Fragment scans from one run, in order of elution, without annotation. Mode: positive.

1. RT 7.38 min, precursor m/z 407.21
244.90 27
286.89 29
328.96 20
346.90 100
347.99 18
361.97 16
362.98 18
364.76 18
376.89 19
377.94 16
388.03 42
389.03 68
390.07 53
397.74 17

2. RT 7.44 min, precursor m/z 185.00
85.83 16
103.89 12
124.89 6
126.78 22
140.91 5
142.96 6
154.94 12
155.99 6
156.89 22
165.94 13
166.85 100
167.85 25
169.04 5
174.88 5

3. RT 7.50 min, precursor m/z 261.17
200.84 60
202.87 99
217.06 14
218.89 10
224.94 14
230.98 21
231.88 10
233.00 11
239.83 9
242.00 24
242.91 100
243.99 40
245.12 11
252.74 11

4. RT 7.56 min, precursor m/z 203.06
142.86 38
144.81 15
157.99 11
160.90 12
170.88 13
171.85 17
172.80 31
173.91 23
174.83 42
182.01 10
183.96 17
184.84 100
185.94 24
193.77 16

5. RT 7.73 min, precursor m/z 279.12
176.85 52
200.94 42
202.87 16
218.81 100
220.91 13
230.96 12
236.83 20
242.97 10
248.91 10
257.80 10
260.02 25
260.89 67
262.03 14
270.19 12

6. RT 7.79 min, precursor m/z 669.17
311.33 32
379.26 100
397.22 61
506.99 47
579.05 50
587.19 42
588.13 74
607.92 38
608.89 30
637.72 47
649.30 75
650.05 67
651.00 93
651.64 44

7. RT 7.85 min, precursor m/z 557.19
365.06 8
395.04 16
436.97 17
467.00 8
496.02 10
497.01 30
498.10 27
499.11 7
513.08 10
520.98 13
527.16 7
537.98 15
539.03 100
540.05 36

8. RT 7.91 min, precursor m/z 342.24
161.91 100
280.95 4
281.96 3
283.01 4
297.06 3
297.98 3
311.13 4
312.00 5
323.03 10
324.06 16
324.99 13
325.92 3
332.34 4
333.38 3

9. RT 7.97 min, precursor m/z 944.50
772.06 31
847.02 24
854.31 27
882.94 45
884.00 36
884.98 24
898.57 32
905.79 25
908.81 26
912.85 33
924.81 91
925.70 100
926.51 52
927.22 44

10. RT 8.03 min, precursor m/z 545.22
365.05 36
381.98 35
382.99 44
453.99 32
454.88 35
463.08 37
483.97 54
484.90 78
486.07 33
514.02 54
514.92 52
525.84 71
526.85 100
527.95 66

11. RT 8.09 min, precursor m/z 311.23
94.92 14
135.05 14
149.04 14
247.26 16
251.03 15
266.94 22
268.01 16
280.00 16
280.85 32
281.94 35
292.06 54
292.91 100
294.01 53
302.13 18

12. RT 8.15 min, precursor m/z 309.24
225.03 6
246.94 13
249.06 8
263.99 6
265.01 7
266.07 6
273.13 13
278.85 10
279.88 12
280.99 7
290.09 11
291.06 100
292.14 19
299.22 8

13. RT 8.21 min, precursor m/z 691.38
348.15 15
365.07 19
377.32 17
509.14 28
510.12 71
511.12 21
527.10 38
528.12 100
529.13 28
630.14 81
631.15 28
671.93 28
672.45 20
673.28 33

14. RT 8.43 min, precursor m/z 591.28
368.96 21
398.97 26
411.05 21
428.93 93
471.01 24
501.03 20
529.96 20
530.96 79
532.11 18
545.98 20
560.91 20
572.01 42
572.95 100
574.07 32

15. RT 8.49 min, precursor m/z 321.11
191.06 34
260.88 100
261.96 16
275.98 16
277.00 13
278.00 13
278.85 29
290.88 19
291.95 20
302.09 36
302.95 73
303.96 25
311.22 15
312.06 13

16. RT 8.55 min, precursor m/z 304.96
244.91 100
260.07 9
261.03 8
262.01 7
262.96 8
273.95 16
274.91 17
277.04 8
282.87 10
285.96 26
286.91 57
287.97 12
295.01 13
295.81 9

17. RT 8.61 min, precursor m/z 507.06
344.90 44
417.17 34
425.21 100
426.07 90
445.94 28
446.89 42
447.96 26
462.04 29
463.04 36
476.00 26
476.94 47
487.91 61
488.93 96
490.05 50

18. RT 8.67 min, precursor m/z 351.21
114.97 14
290.98 23
306.01 23
306.94 16
308.02 12
309.08 12
313.90 29
316.02 14
321.03 25
332.03 23
333.03 100
334.08 26
341.35 20
342.70 12

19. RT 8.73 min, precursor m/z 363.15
280.99 97
281.75 44
282.97 41
302.98 30
303.99 23
318.93 24
332.08 28
332.83 31
333.86 24
343.99 43
344.92 100
346.00 35
353.01 29
353.74 39

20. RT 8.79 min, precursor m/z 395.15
134.03 6
214.93 7
323.24 7
332.29 5
333.97 8
334.96 21
350.03 11
351.04 7
352.02 6
364.16 14
365.17 12
375.98 23
377.10 100
378.09 14

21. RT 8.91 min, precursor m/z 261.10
200.81 53
202.84 100
203.92 9
216.96 13
218.91 9
224.90 12
230.92 20
232.03 11
233.05 10
239.77 11
241.94 20
242.89 88
243.99 25
251.95 9

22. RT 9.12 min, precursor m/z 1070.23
972.04 39
975.75 32
1009.80 52
1024.81 79
1025.65 63
1026.32 33
1032.61 69
1033.43 75
1039.56 56
1050.01 37
1050.68 100
1051.42 89
1051.99 58
1052.63 75

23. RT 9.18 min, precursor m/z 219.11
116.96 22
132.96 17
142.82 10
158.95 16
160.88 24
172.98 9
175.93 55
177.00 15
188.85 32
190.96 10
199.94 12
200.84 100
201.92 15
203.07 12

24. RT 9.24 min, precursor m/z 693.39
377.33 42
595.05 45
602.84 27
604.08 22
631.97 32
632.96 43
647.83 25
648.94 28
655.92 29
656.95 28
673.39 57
674.14 75
675.09 100
676.13 45

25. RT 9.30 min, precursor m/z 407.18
244.94 27
286.99 33
329.05 20
346.91 100
362.07 15
363.06 19
364.02 16
364.90 19
376.08 10
376.98 27
388.03 38
389.00 95
390.07 30
397.89 19

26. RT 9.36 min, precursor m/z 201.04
128.97 10
131.91 16
142.88 29
143.89 9
144.93 15
158.91 15
168.89 20
170.87 42
171.95 19
172.87 50
173.99 8
182.05 12
182.85 100
183.98 13

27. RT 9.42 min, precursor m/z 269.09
164.92 15
208.87 6
211.01 3
224.04 8
224.96 3
225.95 3
240.05 4
249.99 16
250.91 32
251.95 38
252.90 100
253.85 29
254.94 14
255.95 5

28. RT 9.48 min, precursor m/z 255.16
173.96 20
182.81 13
209.03 10
210.99 20
219.00 26
225.99 13
226.96 9
227.95 9
235.99 24
237.00 100
238.06 52
238.98 27
245.97 29
246.69 24

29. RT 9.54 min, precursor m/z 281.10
178.96 19
202.93 15
220.83 39
238.93 12
250.92 15
253.01 12
261.97 20
262.84 81
263.95 24
264.93 100
265.99 66
270.98 12
272.05 31
280.92 10

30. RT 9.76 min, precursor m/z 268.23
135.90 2
164.84 100
165.84 6
178.84 3
180.83 17
208.81 29
209.77 2
222.73 2
223.89 44
224.89 5
248.96 2
250.03 2
250.84 18
252.90 6

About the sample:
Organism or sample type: Amycolatopsis
Instrument: LTQ FT
Run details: material: microbial culture; method: flow-probe liquid microjunction sampling, LTQ FT, MS1
Study: 40 Microbial Strains Worldwide Real-Time Metabolomics Using Flow-Probe Raw Thermo Files
